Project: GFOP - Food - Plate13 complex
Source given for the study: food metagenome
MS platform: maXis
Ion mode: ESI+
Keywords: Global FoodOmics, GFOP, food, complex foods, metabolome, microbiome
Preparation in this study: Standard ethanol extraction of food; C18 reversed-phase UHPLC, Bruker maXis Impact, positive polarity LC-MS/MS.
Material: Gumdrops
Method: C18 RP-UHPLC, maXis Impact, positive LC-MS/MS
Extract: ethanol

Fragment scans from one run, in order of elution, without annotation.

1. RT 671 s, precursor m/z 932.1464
117.0915 <0.03>
157.1094 <0.02>
175.1334 <0.02>
184.0719 <0.02>
206.1413 <0.02>
215.1466 <0.02>
233.1814 <0.02>
447.3013 <0.04>
563.3794 <0.04>
621.4202 <0.02>
679.4626 <0.04>
737.4992 <0.05>
738.5074 <0.02>
795.5458 <0.03>
796.5238 <0.02>
912.6301 <0.02>
930.6174 <0.14>
932.1436 <1.00>

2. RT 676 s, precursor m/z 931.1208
81.0335 <0.05>
99.0791 <0.04>
157.1006 <0.04>
157.1221 <0.05>
184.0741 <0.16>
475.2899 <0.04>
533.3242 <0.04>
591.3722 <0.04>
649.4036 <0.08>
707.4568 <0.05>
765.4915 <0.05>
780.5508 <0.03>
823.5436 <0.03>
824.5421 <0.04>
881.5881 <0.05>
928.6050 <0.04>
928.6431 <0.04>
931.1208 <1.00>

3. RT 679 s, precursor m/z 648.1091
371.2440 <0.04>
409.2606 <0.05>
438.2889 <0.05>
447.2971 <0.06>
467.2955 <0.05>
505.3356 <0.05>
645.5626 <0.07>
648.1090 <1.00>

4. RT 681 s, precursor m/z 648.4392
351.2241 <0.04>
380.2519 <0.03>
380.7549 <0.03>
409.2719 <0.03>
409.7664 <0.02>
438.2832 <0.06>
438.7899 <0.02>
447.2898 <0.03>
467.2973 <0.03>
496.3309 <0.03>
505.3401 <0.04>
525.3591 <0.02>
563.3732 <0.02>
645.5472 <0.05>
646.5428 <0.03>
648.4408 <1.00>

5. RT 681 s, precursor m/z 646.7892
117.0916 <0.80>
313.1998 <0.60>
351.2309 <0.65>
380.2463 <0.67>
389.2521 <0.81>
438.2887 <1.00>
447.2971 <0.55>
497.3252 <0.51>
505.3362 <0.61>
525.3550 <0.56>
563.3781 <0.93>
621.4318 <0.90>

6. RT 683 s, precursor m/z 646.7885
117.0901 <0.56>
157.1020 <0.39>
175.1333 <0.37>
186.1272 <0.38>
351.2227 <0.44>
380.2462 <0.70>
389.2520 <0.57>
409.2726 <0.39>
438.2917 <1.00>
438.7916 <0.48>
439.2950 <0.45>
447.2923 <0.81>
467.3030 <0.64>
467.8181 <0.50>
505.3324 <0.70>
563.3765 <0.71>
621.4186 <0.52>
622.4244 <0.40>

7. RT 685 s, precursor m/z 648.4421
175.1345 <0.02>
313.2026 <0.01>
351.2274 <0.02>
371.2406 <0.02>
389.2545 <0.02>
409.2703 <0.02>
438.2921 <0.04>
447.2913 <0.03>
467.3065 <0.02>
467.8138 <0.01>
496.3296 <0.03>
496.8249 <0.02>
505.3369 <0.02>
563.3807 <0.02>
621.4243 <0.02>
645.5474 <0.04>
646.5437 <0.04>
648.4417 <1.00>

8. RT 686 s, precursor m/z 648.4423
371.2400 <0.02>
380.2514 <0.04>
389.2516 <0.02>
409.2729 <0.03>
409.7729 <0.01>
429.2771 <0.02>
438.2903 <0.03>
438.7893 <0.02>
447.2947 <0.04>
467.3114 <0.02>
467.8113 <0.01>
496.3391 <0.02>
505.3367 <0.02>
563.3765 <0.03>
621.4211 <0.03>
645.5427 <0.05>
646.5449 <0.03>
648.4424 <1.00>

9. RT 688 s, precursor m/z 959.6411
87.0473 <0.04>
99.0807 <0.07>
115.0741 <0.03>
175.1350 <0.06>
186.1272 <0.04>
417.2385 <0.04>
447.2999 <0.03>
505.3386 <0.04>
533.2935 <0.03>
563.3771 <0.06>
649.4103 <0.04>
679.4615 <0.04>
707.4575 <0.06>
737.5053 <0.05>
765.4935 <0.04>
788.5242 <0.03>
957.6646 <0.05>
959.6411 <1.00>

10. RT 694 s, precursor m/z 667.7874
311.2943 <0.07>
409.2668 <0.05>
438.2852 <0.06>
447.2987 <0.09>
467.3242 <0.09>
667.7892 <1.00>

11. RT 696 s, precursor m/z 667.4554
175.1347 <0.02>
186.1247 <0.03>
311.2937 <0.03>
313.2003 <0.02>
322.2064 <0.03>
380.2464 <0.03>
389.2528 <0.02>
409.2725 <0.04>
447.2990 <0.03>
496.3289 <0.04>
554.8652 <0.02>
651.4382 <0.03>
667.4539 <1.00>

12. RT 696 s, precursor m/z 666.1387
99.0779 <0.52>
175.1333 <0.75>
311.2949 <0.71>
380.2454 <0.81>
389.2546 <0.54>
409.2664 <0.81>
409.7701 <1.00>
438.2833 <0.92>
467.8105 <0.53>
481.2827 <0.53>
505.3309 <0.71>
525.3433 <0.50>

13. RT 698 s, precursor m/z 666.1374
351.2240 <0.50>
365.2190 <0.42>
389.2499 <0.71>
409.2701 <0.66>
409.7690 <0.67>
423.2684 <0.40>
438.2868 <0.37>
447.2882 <0.71>
467.3093 <0.49>
487.3358 <0.39>
505.3349 <1.00>
510.3390 <0.48>
525.3396 <0.36>
525.8584 <0.38>
554.8752 <0.37>
563.3876 <1.00>
621.4197 <0.74>
651.7808 <0.56>

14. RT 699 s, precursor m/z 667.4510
186.1231 <0.01>
283.2669 <0.01>
311.2929 <0.01>
371.2428 <0.01>
380.2469 <0.02>
389.2527 <0.02>
409.2670 <0.05>
438.2907 <0.03>
447.2928 <0.04>
448.2933 <0.02>
467.2994 <0.02>
475.2851 <0.02>
496.3357 <0.02>
505.3392 <0.02>
525.3494 <0.02>
563.3813 <0.02>
621.4235 <0.03>
667.4532 <1.00>

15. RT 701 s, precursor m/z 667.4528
175.1339 <0.01>
351.2285 <0.01>
380.2451 <0.02>
389.2534 <0.02>
409.2725 <0.03>
409.7680 <0.02>
438.2893 <0.03>
438.7885 <0.02>
447.2960 <0.04>
467.3101 <0.02>
496.3315 <0.02>
505.3415 <0.02>
525.3519 <0.02>
533.3293 <0.01>
563.3707 <0.01>
621.4236 <0.02>
651.4433 <0.02>
667.4529 <1.00>

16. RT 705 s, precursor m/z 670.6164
667.1017 <0.06>
667.4545 <0.74>
667.7896 <1.00>
668.1248 <0.59>
668.4583 <0.28>
668.7898 <0.09>
670.6135 <0.29>

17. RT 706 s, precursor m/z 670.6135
667.1105 <0.08>
667.4548 <0.83>
667.6134 <0.01>
667.7126 <0.03>
667.7893 <1.00>
668.1232 <0.65>
668.4561 <0.28>
668.7887 <0.10>
670.6115 <0.48>

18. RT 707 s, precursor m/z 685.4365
609.3984 <0.01>
685.4380 <1.00>

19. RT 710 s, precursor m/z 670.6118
264.2699 <0.03>
667.1060 <0.03>
667.3992 <0.10>
667.4537 <0.78>
667.7885 <1.00>
668.1223 <0.48>
668.3948 <0.04>
668.4584 <0.26>
668.6108 <0.03>
668.7986 <0.10>
670.6132 <0.86>

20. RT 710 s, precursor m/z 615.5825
614.5591 <0.01>
615.4828 <0.03>
615.5807 <1.00>

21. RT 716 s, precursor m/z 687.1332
342.2219 <0.01>
409.2675 <0.02>
409.7719 <0.01>
438.2872 <0.02>
438.7933 <0.01>
447.2966 <0.02>
467.3053 <0.02>
467.8158 <0.02>
475.2936 <0.01>
496.3268 <0.02>
496.8307 <0.01>
525.3433 <0.02>
554.3768 <0.01>
563.3746 <0.02>
670.7960 <0.01>
684.4446 <0.01>
685.4383 <0.20>
687.1360 <1.00>

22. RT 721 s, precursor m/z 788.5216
146.9828 <0.08>
167.9815 <0.06>
184.0730 <0.27>
185.0774 <0.06>
185.9883 <0.03>
329.2444 <0.04>
439.2245 <0.06>
605.4955 <0.04>
606.4933 <0.03>
649.5191 <0.03>
729.4857 <0.15>
730.4932 <0.06>
731.4896 <0.03>
747.4927 <0.03>
785.5228 <0.05>
785.5864 <0.03>
786.0038 <0.03>
788.5196 <1.00>

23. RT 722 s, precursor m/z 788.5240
146.9844 <0.11>
164.0106 <0.04>
167.9814 <0.04>
184.0737 <0.41>
185.0777 <0.07>
325.2136 <0.04>
329.2481 <0.04>
504.2498 <0.09>
505.2531 <0.05>
649.5238 <0.06>
650.5153 <0.04>
729.4899 <0.10>
730.4841 <0.07>
731.4957 <0.04>
785.5159 <0.05>
786.0157 <0.07>
786.5276 <0.04>
788.5225 <1.00>

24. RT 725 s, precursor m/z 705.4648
423.2608 <0.05>
452.2880 <0.06>
475.2905 <0.06>
495.2709 <0.08>
533.3326 <0.07>
607.3908 <0.07>
663.4530 <0.07>
686.8116 <0.09>
687.1334 <0.19>
705.4661 <1.00>

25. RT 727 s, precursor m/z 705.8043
417.2535 <0.04>
467.3134 <0.04>
481.3080 <0.07>
510.3324 <0.05>
533.3338 <0.05>
663.4532 <0.06>
687.1525 <0.05>
687.4736 <0.06>
690.1295 <0.07>
705.8018 <1.00>

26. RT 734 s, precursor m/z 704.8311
313.1982 <0.43>
380.2486 <0.58>
409.2705 <1.00>
409.7774 <0.52>
438.2856 <0.60>
467.3104 <0.61>
554.3750 <0.56>
621.4224 <0.60>
679.4612 <0.82>
690.1356 <0.43>
690.4620 <0.42>
690.8028 <0.41>

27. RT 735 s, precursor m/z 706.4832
351.2286 <0.02>
380.2500 <0.02>
389.2523 <0.02>
400.2606 <0.02>
409.2681 <0.03>
438.2891 <0.04>
438.7908 <0.01>
447.2973 <0.02>
467.3082 <0.03>
487.3295 <0.02>
505.3401 <0.02>
525.3593 <0.02>
552.3263 <0.02>
554.3611 <0.02>
621.4246 <0.02>
679.4692 <0.02>
690.4697 <0.02>
706.4848 <1.00>

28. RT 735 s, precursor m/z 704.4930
157.1213 <0.38>
351.2175 <0.72>
380.2489 <0.60>
380.7523 <0.70>
394.2482 <0.46>
409.2690 <0.59>
409.7738 <0.68>
438.2861 <1.00>
438.7934 <0.55>
447.2958 <0.53>
467.3060 <0.65>
467.8068 <0.47>
496.3298 <0.47>
497.3432 <0.42>
505.3363 <0.60>
525.3483 <0.55>
621.4198 <0.97>
679.4628 <0.68>

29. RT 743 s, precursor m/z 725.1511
365.2199 <0.05>
394.2454 <0.06>
452.2882 <0.10>
685.4422 <0.22>
686.4335 <0.16>
706.1487 <0.13>
706.4855 <0.19>
706.8220 <0.06>
707.1520 <0.05>
710.1557 <0.06>
710.4813 <0.06>
722.4997 <0.06>
725.1447 <1.00>

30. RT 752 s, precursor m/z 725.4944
423.2612 <0.06>
661.5435 <0.04>
685.4339 <0.15>
686.4404 <0.09>
723.0864 <0.04>
723.4825 <0.03>
725.4961 <1.00>

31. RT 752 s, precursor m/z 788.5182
146.9826 <0.05>
167.9813 <0.06>
184.0415 <0.03>
184.0753 <0.40>
185.0766 <0.06>
185.9920 <0.04>
439.2226 <0.06>
482.2727 <0.04>
504.2471 <0.06>
605.4905 <0.04>
649.5171 <0.05>
729.4830 <0.12>
730.4842 <0.08>
785.5166 <0.05>
785.5994 <0.04>
786.0153 <0.07>
786.5005 <0.05>
788.5200 <1.00>

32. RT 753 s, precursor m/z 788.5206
146.9826 <0.11>
164.0141 <0.03>
167.9800 <0.05>
184.0740 <0.38>
185.9880 <0.05>
325.2130 <0.08>
439.2245 <0.07>
443.2543 <0.04>
504.2566 <0.06>
505.2458 <0.03>
649.5112 <0.03>
729.4830 <0.12>
730.4810 <0.06>
785.5138 <0.06>
785.5881 <0.05>
786.0095 <0.05>
786.5157 <0.06>
788.5180 <1.00>

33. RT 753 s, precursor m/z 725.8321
505.3388 <0.05>
525.3557 <0.04>
661.5365 <0.07>
685.4295 <0.07>
686.4397 <0.06>
723.4943 <0.04>
725.8350 <1.00>

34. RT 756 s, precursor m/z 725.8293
351.2297 <0.02>
389.2540 <0.02>
409.2711 <0.03>
409.7694 <0.02>
438.2877 <0.06>
447.2959 <0.02>
467.3156 <0.03>
496.3241 <0.04>
496.8311 <0.02>
505.3234 <0.02>
525.3510 <0.02>
583.8799 <0.02>
621.4219 <0.02>
661.5464 <0.03>
679.4622 <0.03>
685.4374 <0.07>
686.4377 <0.03>
725.8323 <1.00>

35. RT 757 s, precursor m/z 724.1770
186.1236 <0.58>
233.1759 <0.28>
331.2157 <0.36>
389.2524 <0.41>
409.2785 <0.41>
438.2892 <0.49>
438.7917 <0.48>
447.3010 <0.44>
467.3145 <0.29>
467.8126 <0.46>
496.3288 <0.36>
554.3740 <0.34>
621.3980 <0.37>
679.4586 <0.41>
685.4374 <1.00>
721.4769 <0.33>

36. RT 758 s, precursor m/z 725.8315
380.2453 <0.03>
389.2605 <0.02>
438.2880 <0.03>
447.2988 <0.02>
496.3278 <0.03>
505.3504 <0.02>
525.3568 <0.02>
525.8549 <0.02>
526.3504 <0.01>
554.3777 <0.01>
554.8719 <0.02>
621.4155 <0.03>
679.4607 <0.02>
680.4647 <0.02>
685.4319 <0.03>
686.4243 <0.02>
723.5009 <0.01>
725.8312 <1.00>

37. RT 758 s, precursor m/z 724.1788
117.0944 <0.68>
215.1448 <0.45>
233.1799 <0.35>
351.2205 <0.56>
371.2406 <0.44>
380.2493 <0.64>
409.2704 <0.53>
447.2980 <0.43>
466.3134 <0.35>
467.3102 <0.61>
467.8180 <0.43>
496.8280 <0.48>
525.3475 <0.36>
525.8544 <0.58>
612.4137 <0.41>
679.4795 <0.41>
685.4370 <1.00>
686.4377 <0.60>

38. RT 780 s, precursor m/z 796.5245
167.9797 <0.08>
184.0724 <0.04>
185.9931 <0.03>
744.8412 <0.04>
745.1767 <0.04>
757.5234 <0.04>
796.5239 <1.00>

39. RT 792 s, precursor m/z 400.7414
86.0971 <0.05>
115.9639 <0.06>
116.9718 <0.06>
125.0005 <0.08>
163.0155 <0.08>
181.0271 <0.10>
184.0759 <0.11>
216.9784 <0.04>
319.1967 <0.19>
331.2188 <0.13>
334.1682 <0.05>
335.1681 <0.06>
337.2073 <1.00>
338.2089 <0.19>
339.2125 <0.07>
343.1963 <0.09>
355.2186 <0.11>
361.2026 <0.04>

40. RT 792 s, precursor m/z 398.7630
86.0958 <0.05>
115.9620 <0.04>
116.9706 <0.03>
125.0002 <0.10>
133.9727 <0.04>
163.0154 <0.14>
184.0740 <0.09>
313.2078 <0.07>
319.1981 <0.21>
320.1942 <0.03>
331.2166 <0.13>
335.1818 <0.03>
337.2054 <1.00>
338.2089 <0.23>
339.2124 <0.04>
343.1929 <0.03>
355.2162 <0.14>
356.2209 <0.04>

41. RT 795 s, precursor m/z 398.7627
86.0989 <0.10>
115.9626 <0.14>
124.9990 <0.12>
133.9714 <0.20>
149.9872 <0.07>
151.9810 <0.07>
163.0137 <0.11>
184.0739 <0.09>
213.9562 <0.09>
226.9385 <0.10>
295.1954 <0.06>
319.1920 <0.19>
331.2137 <0.14>
335.1646 <0.09>
337.2072 <1.00>
338.2060 <0.20>
355.2161 <0.12>
356.2170 <0.05>
